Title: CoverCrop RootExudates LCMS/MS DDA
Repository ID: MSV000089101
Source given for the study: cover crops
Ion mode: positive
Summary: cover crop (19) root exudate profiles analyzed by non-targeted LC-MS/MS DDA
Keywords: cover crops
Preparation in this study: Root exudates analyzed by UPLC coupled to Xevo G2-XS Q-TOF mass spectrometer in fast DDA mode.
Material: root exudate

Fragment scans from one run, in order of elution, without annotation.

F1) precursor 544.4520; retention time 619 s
Intense at m/z 526.4627.
Moderate at m/z 526.4827 527.4801.
Faint at m/z 155.0891 203.0952 203.1134 208.0578 284.0485 345.2312 369.1727 383.9394 410.2905 427.3524 428.9462 448.2634 493.2857 508.4531 527.4566.

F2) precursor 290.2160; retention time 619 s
Intense at m/z 135.1221 138.0430 246.1897 261.1436.
Moderate at m/z 93.0646 126.0912 133.1028 145.0648 177.1760 191.0673 207.1588 218.0950 230.2035 246.1256 248.2726 260.1407 275.1984 277.1527.

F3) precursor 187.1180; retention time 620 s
Intense at m/z 117.0702 130.0830.
Moderate at m/z 91.0587 100.9690 105.0752 129.0664 143.0850 145.1003 145.1096.
Faint at m/z 91.0268 91.0664 92.0574 115.0536 115.0593 116.0627 128.0587 128.0641 129.8963.

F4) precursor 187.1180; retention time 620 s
Intense at m/z 115.0563 117.0717 143.0869 145.1011.
Moderate at m/z 91.0533 105.0669 105.0746 115.0626 116.0632 117.0799 128.0632 129.0706.
Faint at m/z 83.0764 91.0607 118.0721 129.0796 130.0664 130.0758.

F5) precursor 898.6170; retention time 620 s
Intense at m/z 898.6096.
Faint at m/z 175.1006 177.1203 219.1220 221.1430 245.1852 351.2015 360.2660 435.3059 441.2755 549.4846 586.9948 599.8814 600.4502 643.3000 765.6401 814.1092 878.1530.

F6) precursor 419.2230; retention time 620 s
Intense at m/z 135.0845 155.0756 243.1379 251.0779 258.1038 379.1146 379.1917 379.2312 405.2226.
Moderate at m/z 160.9733 163.1513 199.0882 211.1836 271.0940 288.1253 337.3236 337.8164 384.1138.

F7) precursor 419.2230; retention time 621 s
Intense at m/z 119.0792 124.0895 149.0301 159.1256 267.1833 361.1740 379.1508 379.2112.
Moderate at m/z 97.0466 113.0385 163.1473 210.2217 244.9596 270.1859 375.2262 379.2367 393.1636 416.1725.

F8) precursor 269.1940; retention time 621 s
Intense at m/z 145.0990 145.1063 241.0917 241.1044 254.0952.
Moderate at m/z 91.0542 97.1018 129.0706 155.0847 171.1014 183.1103 187.1498 199.1378 199.1480 199.1603 213.1686 226.1584 228.0896.

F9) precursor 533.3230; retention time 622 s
Intense at m/z 112.0767 127.0802 172.9197 262.1647 285.0252 297.1453 309.2090 317.2542 335.1453 339.2804 390.2680 396.8713 427.3554 493.2989.
Moderate at m/z 185.0217 264.1217 401.2338 472.3943.

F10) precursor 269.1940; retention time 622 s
Intense at m/z 102.0977 131.0855 155.0997 157.1057 171.1059 185.1131 227.0798 255.1093.
Moderate at m/z 56.9643 158.1532 185.1209 186.1406 197.1256 211.1280 241.0681 241.0915 241.1001 242.0130.

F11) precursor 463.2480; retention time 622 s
Intense at m/z 133.9875 301.1808 338.1830 351.1646 381.2439 423.2458.
Moderate at m/z 233.1290 249.0626 281.1048 302.1718 304.2073 339.0541 368.3526 378.1757 381.3561 403.2845 419.2343 421.2754.

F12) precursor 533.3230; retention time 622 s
Intense at m/z 189.1348 359.2769 516.2932.
Moderate at m/z 137.0947 159.0760 235.0049 257.1146 297.1683 301.0742 317.2622 349.2884 370.3617 403.8609 411.1372 413.1094 415.8228 465.2923 476.3419.

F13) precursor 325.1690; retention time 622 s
Intense at m/z 285.1028 308.1695.
Moderate at m/z 133.1017 185.0478 215.8844 225.0076 226.0854 252.0945 279.1106 284.1725 293.1333 293.1453 308.1427 308.1565.
Faint at m/z 171.1122 222.0597 239.0837 244.1326.

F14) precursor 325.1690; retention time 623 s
Intense at m/z 293.1398 308.1721.
Moderate at m/z 201.0081 212.0655 226.0618 279.1115 308.1580.
Faint at m/z 81.0700 169.0001 207.0041 213.0665 225.0773 250.0855 251.1102 255.0895 284.1005 307.1397 309.1541.

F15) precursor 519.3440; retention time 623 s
Intense at m/z 501.3576.
Moderate at m/z 502.3608.
Faint at m/z 80.9489 95.0516 125.0620 133.1047 247.0809 253.1085 299.1812 356.3358 375.3606 397.1311 397.1928 405.2032 438.2289 453.2229 483.8170 509.5356.

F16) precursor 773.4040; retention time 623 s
Intense at m/z 773.4090.
Faint at m/z 202.1155 363.1025 535.9644 540.9731 576.2847 615.0836 625.4184 629.9194 635.2344 647.7814 688.0079 691.3548 710.4591 722.9080 732.4588 755.2427 769.0892.

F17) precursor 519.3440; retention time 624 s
Intense at m/z 501.3548.
Moderate at m/z 438.1589 502.3636.
Faint at m/z 282.7305 341.2333 353.0791 430.2783 436.9863 453.4650 460.1620 461.3312 473.3286 485.3651 510.5960.

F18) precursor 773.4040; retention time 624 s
Intense at m/z 773.4108.
Faint at m/z 52.0264 167.0296 233.1574 309.2603 381.0671 433.0778 440.1460 458.0557 475.0442 500.2599 510.2557 641.2638 657.2842 675.8889 693.4896 745.6835 755.3484.

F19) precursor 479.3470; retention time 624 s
Intense at m/z 318.1652 367.1395.
Moderate at m/z 156.0504 156.0595 157.0527 157.0654 205.0371 317.1578 319.1618 407.3475 425.3427 426.3588 443.3531.
Faint at m/z 97.1036 175.1511 368.1484 395.1768 439.2530.

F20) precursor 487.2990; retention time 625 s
Intense at m/z 194.0227 249.9565 252.9707 261.2002 295.0909 311.2499 317.2131 324.3232 343.2203 365.1427 365.1895 385.1818 398.1274 401.1500 445.9440 448.1520 448.2199 478.2675.

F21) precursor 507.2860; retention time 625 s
Intense at m/z 119.0940 218.0981 263.1164 309.1748 365.2717 467.2443 467.3271 489.3138.
Moderate at m/z 159.1149 179.1184 225.8834 237.9789 283.1049 309.2000 350.0150 383.0875 385.1118 467.3403.

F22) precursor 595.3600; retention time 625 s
Intense at m/z 276.1635.
Moderate at m/z 165.1640 212.1182 215.0698 309.2147 321.1899 333.1101 392.6920 394.1908 395.1763 409.7506 413.2896 470.1072 511.2511 555.2870 564.4574 577.4311 578.4787.

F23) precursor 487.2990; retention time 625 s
Intense at m/z 139.0766 207.1459 258.1639 317.1623 365.1527 429.3164.
Moderate at m/z 221.0669 238.0196 266.9890 321.2524 357.2789 358.1472 360.2353 364.1857 368.1232 427.1818 447.2873 448.2313.

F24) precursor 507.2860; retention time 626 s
Intense at m/z 210.1563 381.1161 385.1114 386.1191 409.3601 467.2334.
Moderate at m/z 98.9246 121.0704 207.0668 211.0711 232.9582 341.9508 352.0872 370.3050 426.1406 461.2975 485.2779 489.0679.

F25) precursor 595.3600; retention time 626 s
Intense at m/z 595.3538.
Moderate at m/z 305.2167 395.1946 580.2393.
Faint at m/z 164.9335 205.1841 236.1679 252.1442 351.2311 372.1181 405.2411 509.1133 509.2970 513.7622 557.3823 560.4457 563.3390 578.4095.

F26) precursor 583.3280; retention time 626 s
Intense at m/z 164.9332 167.1151 190.0717 262.0089 293.2300 297.2513 300.6934 319.2739 343.1522 423.2606 461.9654 486.3666 543.3893.
Moderate at m/z 133.0811 228.1197 488.7666 521.5448 543.1518.

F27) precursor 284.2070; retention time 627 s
Intense at m/z 266.1909.
Moderate at m/z 95.0863 184.1115 184.9972 185.1199 198.1294 199.1274 203.0895 212.1370 212.1534 227.1708 241.0874 241.1108 256.1219 267.1956 269.2209.
Faint at m/z 185.1142 212.1603.

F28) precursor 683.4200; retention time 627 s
Intense at m/z 683.4288.
Faint at m/z 262.1846 299.1980 347.2072 395.1859 433.2350 445.2417 474.1334 508.0893 509.8097 524.3416 571.1432 571.4340 601.9679 606.6931 639.0900 664.7457 665.9149.

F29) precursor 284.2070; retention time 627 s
Intense at m/z 185.1304 213.1554 226.0859 266.2062.
Moderate at m/z 181.0816 183.0496 187.1362 195.0999 210.1279 212.1414 213.1693 226.1658 229.1664 240.0907 241.1632 255.2117 256.1169 270.1514.

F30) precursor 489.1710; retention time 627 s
Intense at m/z 407.1474.
Moderate at m/z 151.1525 175.1546 216.0555 220.9566 225.0425 251.0977 263.1690 266.9917 366.1519 378.1831 407.1281 408.1387 424.2101 444.3480 460.3078 471.3582 472.3560.

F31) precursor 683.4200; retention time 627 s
Intense at m/z 683.4247.
Moderate at m/z 270.1587 465.0863 563.3793 606.7924 639.4803.
Faint at m/z 101.0926 120.9722 212.7712 315.0903 406.2451 424.3327 535.3978 559.9287 568.0753 597.0800 611.4659 638.2883.

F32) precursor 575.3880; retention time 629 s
Intense at m/z 234.1607 261.0547 340.1834 346.3059 412.1687 433.2931 457.3357 530.2698.
Moderate at m/z 185.1057 247.0587 327.1502 354.1746 376.2092 397.1497 401.0314 407.0469 443.3753 487.4072.

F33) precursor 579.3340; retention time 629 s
Intense at m/z 579.3379.
Moderate at m/z 147.1208 163.1478 301.0723 537.2869 567.4305.
Faint at m/z 167.0987 224.1396 247.0574 301.0891 310.1595 359.2930 371.1826 397.1198 401.1098 439.2792 519.3444 539.1674.

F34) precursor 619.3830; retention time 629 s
Intense at m/z 607.4029.
Moderate at m/z 105.0678 105.0759 133.0856 245.1587 271.1213 357.9319 395.1976 397.7363 405.2006 420.3635 423.0237 429.2693 527.2849 566.3717 578.3320 579.3649 588.4327.

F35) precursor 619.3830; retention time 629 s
Intense at m/z 341.2728 414.2982 566.4472 619.3818.
Moderate at m/z 252.1484 267.1287 350.9908 388.2339 410.8844 411.7318 433.2934 451.9734 543.1865 543.7332 579.0968 579.2322 584.4222 585.4082.

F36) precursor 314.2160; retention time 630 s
Intense at m/z 151.1594 233.1387 243.1920 258.2310 287.0774 297.1718.
Moderate at m/z 113.0989 138.1383 164.0129 189.1698 199.1500 212.0710 226.0719 227.0684 239.0885 244.1316 292.1749 298.1641.

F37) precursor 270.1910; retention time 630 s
Intense at m/z 171.1093 213.1466 227.1696 270.1941.
Moderate at m/z 115.9694 158.1048 185.1238 190.0268 199.1329 212.1455 225.8724 227.0797 227.0892 228.1801 240.0822 241.1897 254.1622 255.0261.

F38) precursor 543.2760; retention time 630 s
Intense at m/z 209.1335 258.8360 289.1940 302.2232 309.1807 337.7348 351.2561 463.2686 464.2691.
Moderate at m/z 189.0181 198.9510 306.1734 341.1955 354.7573 379.3022 385.1574 520.3057 541.3088.

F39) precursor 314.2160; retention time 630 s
Intense at m/z 81.0713 109.1074 147.0861 147.1122 167.0886 170.1016 176.1396 177.1685 221.1525 228.1577 240.0962 242.1859 245.1465 245.1561 257.2160 259.1714 284.2401 299.2090.

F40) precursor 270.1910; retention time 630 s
Intense at m/z 171.1086 227.1618 255.1271.
Moderate at m/z 71.0883 136.9845 171.0970 172.1081 175.0886 183.1199 184.0391 187.1338 189.1196 213.1565 226.1529 235.0929 255.0199 255.1036 256.0925.

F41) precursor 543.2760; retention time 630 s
Intense at m/z 543.2801.
Moderate at m/z 340.3134 463.2675 485.3593 505.2811.
Faint at m/z 255.1752 277.1615 305.0941 309.1140 343.2365 361.1433 378.3915 398.8461 442.8199 449.2610 495.3035 516.2700 525.2975.

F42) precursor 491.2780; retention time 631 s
Intense at m/z 146.1004 183.1785 203.1134 301.1739 330.9166 352.3210 370.7783 374.7152 453.4037 458.2220.
Moderate at m/z 140.0699 239.0851 279.7997 327.1660 350.9496 369.8001 391.9182 473.1715.

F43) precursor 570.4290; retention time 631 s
Intense at m/z 133.0918 324.1552.
Moderate at m/z 90.9823 177.1149 221.1384 261.1887 264.0602 338.0889 341.2017 369.2244 371.2380 388.1139 409.9333 430.8516 435.1722 480.0593 541.8015 541.8289.

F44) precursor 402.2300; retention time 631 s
Intense at m/z 129.0212 207.1244 321.2273 321.3310 361.2224 361.2608 366.4218.
Moderate at m/z 119.0872 179.0646 191.0377 224.0988 276.1134 284.8350 287.1195 307.1875 316.0307 360.1448 366.4050.

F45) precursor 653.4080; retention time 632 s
Intense at m/z 512.4114.
Moderate at m/z 279.1438 301.0735 326.2274 370.1721 376.3130 397.2889 407.2837 440.1729 465.2620 511.3991 511.4197 541.6026 547.8378 584.3578 613.2862 616.4744 644.3780.

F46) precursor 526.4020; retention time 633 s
Intense at m/z 83.0578 192.1085 192.1521 222.1459 275.1526 300.1043 301.1462 322.1402 327.1675 367.1718 372.3155 447.2961 509.4222 521.2590.
Moderate at m/z 133.0819 327.1006 418.7274 487.2652.

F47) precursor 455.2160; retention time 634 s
Intense at m/z 138.0655 415.2133.
Moderate at m/z 107.0886 123.0436 149.1030 196.1501 211.0505 214.0483 251.0957 267.2090 280.8443 313.1235 337.1744 355.2615 355.3067 370.0643 386.7255 413.4343.

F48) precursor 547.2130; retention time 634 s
Intense at m/z 217.0763 228.1523 261.0620 275.1859 298.0486 305.7271 322.3366 330.1530 344.2273 374.2443 378.2672 387.8890 393.7505 409.2734 431.3348 473.3157 481.0171 517.3110.

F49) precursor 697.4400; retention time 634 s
Intense at m/z 697.4391.
Moderate at m/z 525.8990 566.0129.
Faint at m/z 124.1179 226.0385 262.0943 281.1882 286.1717 376.3240 393.2051 439.1674 506.6015 557.3638 574.9335 594.4492 601.3244 637.3265 666.4839.

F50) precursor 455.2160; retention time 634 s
Intense at m/z 113.0623 168.0989 189.1625 203.1236 283.2191 287.0025 324.8964 327.2077 330.7957 337.1730 373.1759 375.0200 427.2007 437.1969.
Moderate at m/z 110.0321 165.0876 382.1822 386.2780.

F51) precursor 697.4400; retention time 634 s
Intense at m/z 697.4375.
Faint at m/z 335.2328 350.1875 448.0439 457.4847 468.2596 472.4507 511.3041 523.4058 537.2720 547.7510 554.4095 555.2122 623.3376 640.3845 651.0784 659.2891 680.3890.

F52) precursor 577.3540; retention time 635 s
Intense at m/z 369.0518 379.1813 447.6594 519.2178 561.2057.
Moderate at m/z 113.0600 147.0609 172.1137 244.2086 245.0201 276.1317 309.9694 324.1394 371.1674 375.8710 414.2866 493.2833 542.3115.

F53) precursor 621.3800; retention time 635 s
Intense at m/z 407.2003 523.1850 567.6054 569.0589.
Moderate at m/z 139.0460 158.1081 193.0506 204.1425 350.9872 365.3122 374.2976 379.3296 439.2936 446.7335 467.2416 495.3917 564.0670 591.8644.

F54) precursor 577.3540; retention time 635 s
Intense at m/z 95.0899 117.0963 229.0936 456.1572 478.2662 559.3817 571.9716.
Moderate at m/z 89.0631 173.1288 235.1372 309.9449 328.1882 379.2131 379.4122 480.3233 520.1570 520.1742 557.3395.

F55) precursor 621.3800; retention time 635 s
Intense at m/z 102.0665 133.1129 159.1398 236.1996 256.1698 313.8294 409.1830 415.0616 435.2171 469.2526 482.7955 492.1214 504.5619 517.0378 522.1827 601.2267 602.9874 603.4184.

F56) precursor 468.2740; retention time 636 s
Intense at m/z 184.9866 268.9617 283.1809 345.1749 386.1891 427.2508 427.8163.
Moderate at m/z 126.9796 133.0865 141.0729 207.1411 237.0668 283.1891 386.1784 387.1909 427.2750 428.3080 434.1666.

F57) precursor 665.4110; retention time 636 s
Intense at m/z 270.1215 320.8368 323.2611 348.3079 394.0752 401.8498 521.2501 550.9835 565.2615 577.1077 583.0293 592.1183 648.4336.
Moderate at m/z 195.1522 414.2971 497.3685 523.3949 625.2489.

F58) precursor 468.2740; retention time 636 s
Intense at m/z 111.0885 172.8962 255.2141 368.1976 386.1986 428.2545 450.3297.
Moderate at m/z 133.0891 202.0853 221.2256 285.9628 353.9833 381.2033 385.2391 387.1823 422.3062 427.2790 439.9330.

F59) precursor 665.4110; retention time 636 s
Intense at m/z 377.3261 531.4456 578.3905 623.3979 643.3486.
Moderate at m/z 89.0581 98.0982 156.0475 188.1044 191.1078 265.1102 356.3051 421.0924 438.8532 456.2515 525.4321 538.8993 633.2919.

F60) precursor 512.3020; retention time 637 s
Intense at m/z 89.0639 112.1142 177.1141 283.1723 303.1752 371.6584.
Moderate at m/z 128.9599 161.1245 184.1391 277.8770 368.1813 385.1839 437.9150 447.2786 456.3135 471.3337 472.2731 480.8185.

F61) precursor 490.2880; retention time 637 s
Intense at m/z 305.2213 343.2468.
Moderate at m/z 105.0769 119.0833 139.0824 215.1813 222.1585 232.1451 271.1364 277.1402 323.2126 343.2266 399.2578 406.2241 417.2015 430.3730 449.2221 474.2676.

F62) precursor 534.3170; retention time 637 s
Intense at m/z 472.3510 472.3646 475.2903.
Moderate at m/z 107.9668 165.0575 236.1690 259.0730 327.1866 342.2899 344.2727 351.3860 382.1537 385.0599 396.0901 417.3348 419.3429 453.7959 516.3376.

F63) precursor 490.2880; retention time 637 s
Intense at m/z 154.0874 408.3817 431.3148 451.0262 463.8093.
Moderate at m/z 111.1229 116.8410 174.0296 217.1215 245.0988 250.2021 262.1231 269.2213 305.3211 310.0855 376.3131 409.2051 412.3020.

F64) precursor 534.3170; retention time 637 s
Intense at m/z 207.1286 370.3623 406.4464 417.2235 461.3431 489.3091 493.1887 497.8140.
Moderate at m/z 71.0865 123.1163 253.1012 327.1917 352.7999 413.7212 425.1983 429.2447 430.2379 439.2870.

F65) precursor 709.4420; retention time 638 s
Intense at m/z 709.4489.
Faint at m/z 180.0932 243.1233 251.1062 258.1846 282.0956 283.0761 316.1385 478.2515 511.3752 568.3068 571.4396 628.1673 647.8644 648.4079 663.6952 673.3766 702.1882.

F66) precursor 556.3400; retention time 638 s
Intense at m/z 72.0517 88.0459 144.0790 262.0627 323.2372 367.2356 371.2368 392.3334 432.2536 528.5808.
Moderate at m/z 133.0857 247.0616 263.1073 273.1819 339.1908 374.0123 469.0996 497.2691.

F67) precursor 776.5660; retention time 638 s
Intense at m/z 133.0838 133.0892 177.1080 490.3682 731.4524 759.5422.
Moderate at m/z 184.0730 257.2370 257.2496 315.1753 441.1220 447.1221 485.3028 551.7217 565.9509 693.4845 731.4904 758.3573.

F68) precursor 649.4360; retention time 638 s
Intense at m/z 239.1393 300.2716 319.3079 340.1022 380.1386 402.2675 506.2428 530.7135 557.3120 568.1679.
Moderate at m/z 107.9637 136.0743 411.1622 499.0224 506.3094 542.3751 567.9661 609.1462.

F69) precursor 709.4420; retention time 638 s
Intense at m/z 709.4526.
Faint at m/z 121.1011 350.7069 351.2594 386.7973 393.3630 393.9154 492.1371 521.7747 556.9657 571.3934 583.4088 587.4614 601.3250 618.5562 635.7318 650.3923 692.3388.

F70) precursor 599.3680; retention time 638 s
Intense at m/z 118.0960 175.1414 281.2749 478.2131.
Moderate at m/z 91.0508 127.0557 174.1115 199.1289 401.2671 405.2674 421.2661 436.4107 446.0904 476.2186 478.1916 512.2722 560.1023 569.3999.

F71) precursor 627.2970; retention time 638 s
Intense at m/z 581.3199 609.4587 610.5353.
Moderate at m/z 64.9815 184.0780 198.9938 229.0413 264.0635 326.2624 335.1260 349.2036 402.7238 403.2896 406.1688 443.3018 451.8878 524.9633 586.1735.

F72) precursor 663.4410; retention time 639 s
Intense at m/z 313.1469 323.1997 477.4193 537.2338 563.2070 606.0252 645.3832.
Moderate at m/z 196.0961 239.1304 304.0140 453.9404 489.2115 566.3991 573.6184 575.3966 582.3550 613.4305 623.2133.

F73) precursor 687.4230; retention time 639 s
Intense at m/z 296.2838 547.4944.
Moderate at m/z 133.0880 285.1523 306.7961 308.7639 308.8935 312.2495 328.2292 411.2115 466.7520 503.3003 507.2817 529.7478 624.3752 641.3670 669.3760 681.6667.

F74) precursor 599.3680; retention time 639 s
Intense at m/z 89.0664 210.1217 342.1609 522.4562.
Moderate at m/z 133.0953 138.0970 189.1088 212.0626 318.9708 352.2236 365.2078 416.2644 438.9817 443.1336 459.2147 478.1751 555.3212 567.8776.
